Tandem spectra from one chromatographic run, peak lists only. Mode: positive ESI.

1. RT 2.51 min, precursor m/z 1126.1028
<msms>
  <Peak mz="132.0774" intensity="8"/>
  <Peak mz="146.0596" intensity="8"/>
  <Peak mz="188.0696" intensity="39"/>
  <Peak mz="188.1118" intensity="11"/>
  <Peak mz="205.0970" intensity="100"/>
  <Peak mz="206.1009" intensity="14"/>
  <Peak mz="207.1218" intensity="8"/>
  <Peak mz="227.0798" intensity="17"/>
  <Peak mz="619.1310" intensity="9"/>
  <Peak mz="647.6961" intensity="9"/>
  <Peak mz="700.2053" intensity="9"/>
  <Peak mz="909.4329" intensity="9"/>
  <Peak mz="922.0122" intensity="21"/>
  <Peak mz="923.0210" intensity="8"/>
</msms>

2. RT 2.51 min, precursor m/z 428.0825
<msms>
  <Peak mz="82.0616" intensity="19"/>
  <Peak mz="99.0574" intensity="19"/>
  <Peak mz="112.0477" intensity="54"/>
  <Peak mz="159.0896" intensity="17"/>
  <Peak mz="188.0709" intensity="30"/>
  <Peak mz="189.0718" intensity="18"/>
  <Peak mz="207.0874" intensity="17"/>
  <Peak mz="227.0764" intensity="100"/>
  <Peak mz="273.0758" intensity="18"/>
  <Peak mz="293.0254" intensity="21"/>
  <Peak mz="362.6899" intensity="19"/>
  <Peak mz="371.1544" intensity="20"/>
  <Peak mz="372.1853" intensity="18"/>
  <Peak mz="395.2031" intensity="18"/>
</msms>

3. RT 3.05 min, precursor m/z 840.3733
<msms>
  <Peak mz="235.1124" intensity="21"/>
  <Peak mz="284.1636" intensity="20"/>
  <Peak mz="359.1925" intensity="17"/>
  <Peak mz="361.1443" intensity="17"/>
  <Peak mz="414.2049" intensity="21"/>
  <Peak mz="447.2050" intensity="16"/>
  <Peak mz="465.1899" intensity="24"/>
  <Peak mz="488.1942" intensity="20"/>
  <Peak mz="580.2173" intensity="19"/>
  <Peak mz="690.3157" intensity="27"/>
  <Peak mz="708.3131" intensity="21"/>
  <Peak mz="746.4169" intensity="17"/>
  <Peak mz="822.3643" intensity="17"/>
  <Peak mz="840.3803" intensity="100"/>
</msms>

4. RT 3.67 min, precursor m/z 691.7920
<msms>
  <Peak mz="187.1045" intensity="79"/>
  <Peak mz="211.1439" intensity="29"/>
  <Peak mz="215.1030" intensity="39"/>
  <Peak mz="310.2133" intensity="92"/>
  <Peak mz="312.1544" intensity="36"/>
  <Peak mz="332.1091" intensity="36"/>
  <Peak mz="382.1631" intensity="31"/>
  <Peak mz="425.2428" intensity="51"/>
  <Peak mz="524.3077" intensity="100"/>
  <Peak mz="535.7562" intensity="48"/>
  <Peak mz="536.2545" intensity="40"/>
  <Peak mz="637.3955" intensity="51"/>
  <Peak mz="638.3918" intensity="36"/>
  <Peak mz="648.2113" intensity="31"/>
</msms>

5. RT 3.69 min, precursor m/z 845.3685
<msms>
  <Peak mz="120.0822" intensity="23"/>
  <Peak mz="185.0939" intensity="17"/>
  <Peak mz="229.1117" intensity="20"/>
  <Peak mz="328.1194" intensity="19"/>
  <Peak mz="341.1452" intensity="46"/>
  <Peak mz="373.1349" intensity="18"/>
  <Peak mz="459.2076" intensity="16"/>
  <Peak mz="470.1849" intensity="52"/>
  <Peak mz="551.2444" intensity="20"/>
  <Peak mz="618.2518" intensity="17"/>
  <Peak mz="622.2690" intensity="23"/>
  <Peak mz="635.2648" intensity="100"/>
  <Peak mz="636.2651" intensity="36"/>
  <Peak mz="681.2863" intensity="21"/>
</msms>

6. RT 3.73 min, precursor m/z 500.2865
<msms>
  <Peak mz="110.0695" intensity="21"/>
  <Peak mz="127.0835" intensity="12"/>
  <Peak mz="129.1016" intensity="12"/>
  <Peak mz="155.0776" intensity="18"/>
  <Peak mz="159.0903" intensity="14"/>
  <Peak mz="166.0858" intensity="13"/>
  <Peak mz="182.1284" intensity="22"/>
  <Peak mz="186.1271" intensity="20"/>
  <Peak mz="187.0874" intensity="21"/>
  <Peak mz="215.1374" intensity="100"/>
  <Peak mz="217.1182" intensity="13"/>
  <Peak mz="241.1315" intensity="11"/>
  <Peak mz="241.1771" intensity="12"/>
  <Peak mz="259.1635" intensity="12"/>
</msms>

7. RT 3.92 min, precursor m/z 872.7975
<msms>
  <Peak mz="173.0918" intensity="85"/>
  <Peak mz="174.0967" intensity="19"/>
  <Peak mz="230.1127" intensity="58"/>
  <Peak mz="247.1494" intensity="19"/>
  <Peak mz="319.1592" intensity="19"/>
  <Peak mz="342.2003" intensity="21"/>
  <Peak mz="400.1704" intensity="17"/>
  <Peak mz="490.2285" intensity="100"/>
  <Peak mz="491.2324" intensity="23"/>
  <Peak mz="492.2260" intensity="17"/>
  <Peak mz="604.3522" intensity="17"/>
  <Peak mz="688.2795" intensity="18"/>
  <Peak mz="774.4001" intensity="17"/>
  <Peak mz="870.1167" intensity="22"/>
</msms>

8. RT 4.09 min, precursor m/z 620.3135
<msms>
  <Peak mz="120.0784" intensity="43"/>
  <Peak mz="129.0971" intensity="22"/>
  <Peak mz="219.1459" intensity="50"/>
  <Peak mz="229.1534" intensity="100"/>
  <Peak mz="230.1508" intensity="33"/>
  <Peak mz="240.1442" intensity="16"/>
  <Peak mz="244.1329" intensity="19"/>
  <Peak mz="263.1369" intensity="23"/>
  <Peak mz="307.1711" intensity="16"/>
  <Peak mz="330.1693" intensity="17"/>
  <Peak mz="362.1701" intensity="52"/>
  <Peak mz="371.1921" intensity="62"/>
  <Peak mz="422.2341" intensity="25"/>
  <Peak mz="592.3214" intensity="16"/>
</msms>

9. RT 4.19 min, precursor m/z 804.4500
<msms>
  <Peak mz="199.1816" intensity="26"/>
  <Peak mz="211.1419" intensity="25"/>
  <Peak mz="267.1345" intensity="25"/>
  <Peak mz="326.1718" intensity="100"/>
  <Peak mz="411.2580" intensity="43"/>
  <Peak mz="425.2362" intensity="43"/>
  <Peak mz="439.2561" intensity="91"/>
  <Peak mz="510.3307" intensity="37"/>
  <Peak mz="511.3299" intensity="23"/>
  <Peak mz="538.3246" intensity="99"/>
  <Peak mz="539.3284" intensity="30"/>
  <Peak mz="573.3090" intensity="26"/>
  <Peak mz="685.3920" intensity="54"/>
  <Peak mz="804.4474" intensity="77"/>
</msms>

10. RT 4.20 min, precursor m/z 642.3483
<msms>
  <Peak mz="199.1102" intensity="10"/>
  <Peak mz="203.1026" intensity="29"/>
  <Peak mz="215.1368" intensity="10"/>
  <Peak mz="223.1377" intensity="10"/>
  <Peak mz="274.1609" intensity="10"/>
  <Peak mz="300.1556" intensity="100"/>
  <Peak mz="301.1567" intensity="13"/>
  <Peak mz="358.2169" intensity="14"/>
  <Peak mz="401.1710" intensity="11"/>
  <Peak mz="410.2405" intensity="10"/>
  <Peak mz="471.3340" intensity="10"/>
  <Peak mz="487.2489" intensity="10"/>
  <Peak mz="492.7842" intensity="11"/>
  <Peak mz="534.2582" intensity="27"/>
</msms>

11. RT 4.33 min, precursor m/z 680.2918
<msms>
  <Peak mz="129.1016" intensity="15"/>
  <Peak mz="146.0614" intensity="18"/>
  <Peak mz="159.0921" intensity="18"/>
  <Peak mz="201.1265" intensity="18"/>
  <Peak mz="220.0573" intensity="14"/>
  <Peak mz="229.1537" intensity="100"/>
  <Peak mz="263.1440" intensity="18"/>
  <Peak mz="340.1777" intensity="23"/>
  <Peak mz="342.2559" intensity="16"/>
  <Peak mz="439.2950" intensity="48"/>
  <Peak mz="453.2684" intensity="23"/>
  <Peak mz="490.9241" intensity="16"/>
  <Peak mz="550.3129" intensity="16"/>
  <Peak mz="663.4027" intensity="16"/>
</msms>

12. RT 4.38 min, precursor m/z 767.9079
<msms>
  <Peak mz="86.0934" intensity="21"/>
  <Peak mz="143.0832" intensity="13"/>
  <Peak mz="182.0781" intensity="15"/>
  <Peak mz="199.1779" intensity="20"/>
  <Peak mz="227.1716" intensity="39"/>
  <Peak mz="336.1706" intensity="20"/>
  <Peak mz="385.1982" intensity="14"/>
  <Peak mz="386.7721" intensity="13"/>
  <Peak mz="397.1618" intensity="14"/>
  <Peak mz="399.2245" intensity="16"/>
  <Peak mz="514.2430" intensity="15"/>
  <Peak mz="534.2550" intensity="100"/>
  <Peak mz="535.2578" intensity="34"/>
  <Peak mz="723.0280" intensity="15"/>
</msms>

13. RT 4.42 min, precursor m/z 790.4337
<msms>
  <Peak mz="213.0847" intensity="58"/>
  <Peak mz="214.0925" intensity="27"/>
  <Peak mz="326.1711" intensity="55"/>
  <Peak mz="327.1784" intensity="57"/>
  <Peak mz="397.2440" intensity="33"/>
  <Peak mz="413.2042" intensity="32"/>
  <Peak mz="425.2385" intensity="58"/>
  <Peak mz="498.2883" intensity="30"/>
  <Peak mz="508.2756" intensity="33"/>
  <Peak mz="526.2849" intensity="36"/>
  <Peak mz="527.2877" intensity="27"/>
  <Peak mz="590.3151" intensity="100"/>
  <Peak mz="591.3178" intensity="27"/>
  <Peak mz="625.3510" intensity="60"/>
</msms>

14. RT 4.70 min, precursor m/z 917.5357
<msms>
  <Peak mz="116.0656" intensity="44"/>
  <Peak mz="120.0832" intensity="52"/>
  <Peak mz="159.0871" intensity="48"/>
  <Peak mz="163.9936" intensity="40"/>
  <Peak mz="187.1144" intensity="45"/>
  <Peak mz="199.1075" intensity="40"/>
  <Peak mz="269.0961" intensity="47"/>
  <Peak mz="326.1678" intensity="42"/>
  <Peak mz="422.2055" intensity="45"/>
  <Peak mz="439.2611" intensity="67"/>
  <Peak mz="473.2092" intensity="45"/>
  <Peak mz="591.3070" intensity="76"/>
  <Peak mz="667.1148" intensity="41"/>
  <Peak mz="917.5321" intensity="100"/>
</msms>

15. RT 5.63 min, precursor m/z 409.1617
<msms>
  <Peak mz="84.0744" intensity="14"/>
  <Peak mz="106.0704" intensity="14"/>
  <Peak mz="118.8727" intensity="14"/>
  <Peak mz="124.1181" intensity="13"/>
  <Peak mz="147.1154" intensity="14"/>
  <Peak mz="149.1314" intensity="21"/>
  <Peak mz="162.1225" intensity="15"/>
  <Peak mz="184.0756" intensity="14"/>
  <Peak mz="184.1268" intensity="13"/>
  <Peak mz="195.0301" intensity="14"/>
  <Peak mz="256.1941" intensity="15"/>
  <Peak mz="305.7925" intensity="14"/>
  <Peak mz="308.2516" intensity="16"/>
  <Peak mz="409.1614" intensity="100"/>
</msms>

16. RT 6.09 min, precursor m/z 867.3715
<msms>
  <Peak mz="437.1975" intensity="3"/>
  <Peak mz="453.1677" intensity="100"/>
  <Peak mz="454.1699" intensity="32"/>
  <Peak mz="455.1684" intensity="12"/>
  <Peak mz="456.1747" intensity="3"/>
</msms>

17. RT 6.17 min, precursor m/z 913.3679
<msms>
  <Peak mz="119.0854" intensity="7"/>
  <Peak mz="437.1938" intensity="100"/>
  <Peak mz="437.2622" intensity="9"/>
  <Peak mz="438.1967" intensity="33"/>
  <Peak mz="438.2681" intensity="9"/>
  <Peak mz="439.2026" intensity="9"/>
  <Peak mz="471.1628" intensity="6"/>
  <Peak mz="495.1641" intensity="13"/>
  <Peak mz="497.1475" intensity="7"/>
  <Peak mz="499.1610" intensity="49"/>
  <Peak mz="500.1703" intensity="24"/>
  <Peak mz="503.1537" intensity="6"/>
  <Peak mz="747.2866" intensity="5"/>
  <Peak mz="900.6181" intensity="5"/>
</msms>

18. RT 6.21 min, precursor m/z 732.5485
<msms>
  <Peak mz="100.9459" intensity="13"/>
  <Peak mz="119.0810" intensity="12"/>
  <Peak mz="136.0848" intensity="16"/>
  <Peak mz="174.9858" intensity="12"/>
  <Peak mz="184.0724" intensity="100"/>
  <Peak mz="187.0870" intensity="10"/>
  <Peak mz="216.1467" intensity="15"/>
  <Peak mz="301.3007" intensity="11"/>
  <Peak mz="318.3000" intensity="31"/>
  <Peak mz="437.1942" intensity="50"/>
  <Peak mz="438.1992" intensity="28"/>
  <Peak mz="516.9463" intensity="11"/>
  <Peak mz="592.5371" intensity="11"/>
  <Peak mz="626.0251" intensity="12"/>
</msms>

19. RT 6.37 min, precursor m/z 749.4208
<msms>
  <Peak mz="136.0801" intensity="12"/>
  <Peak mz="184.0707" intensity="32"/>
  <Peak mz="309.2226" intensity="11"/>
  <Peak mz="333.2171" intensity="12"/>
  <Peak mz="335.2181" intensity="12"/>
  <Peak mz="437.1935" intensity="100"/>
  <Peak mz="437.2371" intensity="10"/>
  <Peak mz="438.2006" intensity="18"/>
  <Peak mz="440.8397" intensity="10"/>
  <Peak mz="457.1909" intensity="12"/>
  <Peak mz="507.3505" intensity="10"/>
  <Peak mz="605.5452" intensity="16"/>
  <Peak mz="622.4189" intensity="9"/>
  <Peak mz="731.0455" intensity="10"/>
</msms>

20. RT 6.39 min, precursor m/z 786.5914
<msms>
  <Peak mz="84.0452" intensity="11"/>
  <Peak mz="135.0061" intensity="9"/>
  <Peak mz="146.9813" intensity="14"/>
  <Peak mz="184.0718" intensity="100"/>
  <Peak mz="242.8839" intensity="10"/>
  <Peak mz="357.2094" intensity="9"/>
  <Peak mz="437.1921" intensity="11"/>
  <Peak mz="456.0565" intensity="8"/>
  <Peak mz="472.3307" intensity="9"/>
  <Peak mz="485.2708" intensity="9"/>
  <Peak mz="557.2866" intensity="10"/>
  <Peak mz="603.5264" intensity="10"/>
  <Peak mz="606.2533" intensity="9"/>
  <Peak mz="770.3102" intensity="8"/>
</msms>

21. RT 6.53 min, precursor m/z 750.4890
<msms>
  <Peak mz="58.0839" intensity="10"/>
  <Peak mz="97.0984" intensity="11"/>
  <Peak mz="104.1017" intensity="17"/>
  <Peak mz="125.1100" intensity="15"/>
  <Peak mz="151.1133" intensity="11"/>
  <Peak mz="184.0726" intensity="32"/>
  <Peak mz="200.1096" intensity="11"/>
  <Peak mz="250.8609" intensity="10"/>
  <Peak mz="263.0871" intensity="11"/>
  <Peak mz="282.1204" intensity="12"/>
  <Peak mz="434.0007" intensity="10"/>
  <Peak mz="451.2094" intensity="100"/>
  <Peak mz="452.2095" intensity="32"/>
  <Peak mz="453.2127" intensity="12"/>
</msms>

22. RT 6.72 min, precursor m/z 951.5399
<msms>
  <Peak mz="197.0451" intensity="9"/>
  <Peak mz="305.0143" intensity="7"/>
  <Peak mz="433.2418" intensity="7"/>
  <Peak mz="438.2060" intensity="7"/>
  <Peak mz="476.2725" intensity="13"/>
  <Peak mz="496.3403" intensity="100"/>
  <Peak mz="497.3466" intensity="31"/>
  <Peak mz="497.4237" intensity="7"/>
  <Peak mz="498.2571" intensity="60"/>
  <Peak mz="498.3388" intensity="10"/>
  <Peak mz="498.4254" intensity="8"/>
  <Peak mz="499.2563" intensity="18"/>
  <Peak mz="500.2712" intensity="8"/>
  <Peak mz="898.0002" intensity="7"/>
</msms>

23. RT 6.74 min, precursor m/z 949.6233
<msms>
  <Peak mz="104.1047" intensity="12"/>
  <Peak mz="184.0724" intensity="15"/>
  <Peak mz="253.1898" intensity="2"/>
  <Peak mz="441.8209" intensity="2"/>
  <Peak mz="478.3247" intensity="4"/>
  <Peak mz="479.3300" intensity="3"/>
  <Peak mz="496.3387" intensity="100"/>
  <Peak mz="496.4416" intensity="3"/>
  <Peak mz="497.3422" intensity="40"/>
  <Peak mz="498.2588" intensity="2"/>
  <Peak mz="498.3455" intensity="8"/>
  <Peak mz="499.3500" intensity="2"/>
  <Peak mz="518.3201" intensity="8"/>
  <Peak mz="519.3220" intensity="3"/>
</msms>

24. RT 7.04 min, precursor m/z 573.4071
<msms>
  <Peak mz="89.0569" intensity="64"/>
  <Peak mz="104.1093" intensity="82"/>
  <Peak mz="111.0705" intensity="83"/>
  <Peak mz="124.0807" intensity="81"/>
  <Peak mz="133.0860" intensity="80"/>
  <Peak mz="166.0955" intensity="59"/>
  <Peak mz="177.1092" intensity="57"/>
  <Peak mz="184.0761" intensity="66"/>
  <Peak mz="204.0892" intensity="51"/>
  <Peak mz="221.1322" intensity="100"/>
  <Peak mz="265.1650" intensity="59"/>
  <Peak mz="306.1408" intensity="53"/>
  <Peak mz="353.2017" intensity="52"/>
  <Peak mz="552.4885" intensity="55"/>
</msms>

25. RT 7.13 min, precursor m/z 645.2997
<msms>
  <Peak mz="128.0738" intensity="15"/>
  <Peak mz="148.0575" intensity="14"/>
  <Peak mz="177.1137" intensity="13"/>
  <Peak mz="255.1553" intensity="15"/>
  <Peak mz="275.1924" intensity="21"/>
  <Peak mz="286.9891" intensity="84"/>
  <Peak mz="287.9977" intensity="13"/>
  <Peak mz="317.2163" intensity="15"/>
  <Peak mz="390.2832" intensity="14"/>
  <Peak mz="408.2838" intensity="13"/>
  <Peak mz="441.3375" intensity="13"/>
  <Peak mz="465.2378" intensity="100"/>
  <Peak mz="466.2410" intensity="19"/>
  <Peak mz="645.3003" intensity="50"/>
</msms>

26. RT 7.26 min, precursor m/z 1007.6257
<msms>
  <Peak mz="184.0732" intensity="10"/>
  <Peak mz="341.3057" intensity="100"/>
  <Peak mz="342.3095" intensity="32"/>
  <Peak mz="343.3039" intensity="13"/>
  <Peak mz="441.4577" intensity="11"/>
  <Peak mz="482.3253" intensity="58"/>
  <Peak mz="483.3487" intensity="15"/>
  <Peak mz="524.3704" intensity="16"/>
  <Peak mz="526.2903" intensity="25"/>
  <Peak mz="527.2835" intensity="17"/>
  <Peak mz="549.4265" intensity="10"/>
  <Peak mz="617.3955" intensity="10"/>
  <Peak mz="838.8201" intensity="11"/>
  <Peak mz="987.5830" intensity="10"/>
</msms>

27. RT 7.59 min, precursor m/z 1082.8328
<msms>
  <Peak mz="146.9820" intensity="12"/>
  <Peak mz="599.4966" intensity="9"/>
  <Peak mz="643.4078" intensity="9"/>
  <Peak mz="721.5210" intensity="10"/>
  <Peak mz="723.5072" intensity="12"/>
  <Peak mz="756.5498" intensity="12"/>
  <Peak mz="780.5433" intensity="19"/>
  <Peak mz="781.5640" intensity="14"/>
  <Peak mz="781.6101" intensity="9"/>
  <Peak mz="782.5646" intensity="100"/>
  <Peak mz="782.7167" intensity="9"/>
  <Peak mz="783.5724" intensity="54"/>
  <Peak mz="784.5712" intensity="27"/>
  <Peak mz="785.5707" intensity="13"/>
</msms>

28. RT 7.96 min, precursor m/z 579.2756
<msms>
  <Peak mz="101.0177" intensity="14"/>
  <Peak mz="154.0303" intensity="14"/>
  <Peak mz="179.8815" intensity="15"/>
  <Peak mz="184.0917" intensity="14"/>
  <Peak mz="232.0801" intensity="14"/>
  <Peak mz="369.3332" intensity="16"/>
  <Peak mz="369.4020" intensity="14"/>
  <Peak mz="408.4113" intensity="14"/>
  <Peak mz="439.4152" intensity="62"/>
  <Peak mz="440.4032" intensity="14"/>
  <Peak mz="445.2035" intensity="17"/>
  <Peak mz="517.3210" intensity="14"/>
  <Peak mz="576.4377" intensity="16"/>
  <Peak mz="579.2728" intensity="100"/>
</msms>

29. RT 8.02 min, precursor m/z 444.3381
<msms>
  <Peak mz="104.1060" intensity="21"/>
  <Peak mz="132.0796" intensity="21"/>
  <Peak mz="133.0891" intensity="26"/>
  <Peak mz="136.9348" intensity="43"/>
  <Peak mz="151.0034" intensity="24"/>
  <Peak mz="167.0419" intensity="21"/>
  <Peak mz="168.0815" intensity="24"/>
  <Peak mz="184.0649" intensity="25"/>
  <Peak mz="368.3752" intensity="21"/>
  <Peak mz="369.3144" intensity="23"/>
  <Peak mz="386.8147" intensity="20"/>
  <Peak mz="397.2802" intensity="21"/>
  <Peak mz="441.4118" intensity="22"/>
  <Peak mz="444.3374" intensity="100"/>
</msms>

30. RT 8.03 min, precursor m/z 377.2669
<msms>
  <Peak mz="69.0530" intensity="17"/>
  <Peak mz="86.0932" intensity="13"/>
  <Peak mz="89.0575" intensity="20"/>
  <Peak mz="110.0565" intensity="16"/>
  <Peak mz="110.0732" intensity="15"/>
  <Peak mz="113.0885" intensity="14"/>
  <Peak mz="128.9456" intensity="13"/>
  <Peak mz="182.0823" intensity="100"/>
  <Peak mz="195.0923" intensity="19"/>
  <Peak mz="209.1059" intensity="14"/>
  <Peak mz="225.8507" intensity="14"/>
  <Peak mz="307.3098" intensity="15"/>
  <Peak mz="346.3269" intensity="14"/>
  <Peak mz="375.3515" intensity="21"/>
</msms>

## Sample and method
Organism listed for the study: Homo sapiens
Instrument: maXis
Preparation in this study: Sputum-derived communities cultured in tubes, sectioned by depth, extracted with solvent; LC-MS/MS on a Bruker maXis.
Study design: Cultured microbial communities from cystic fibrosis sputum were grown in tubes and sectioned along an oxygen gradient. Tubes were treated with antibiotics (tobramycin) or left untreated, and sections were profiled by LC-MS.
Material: sputum culture section
Title: 3D WinCF Tubes
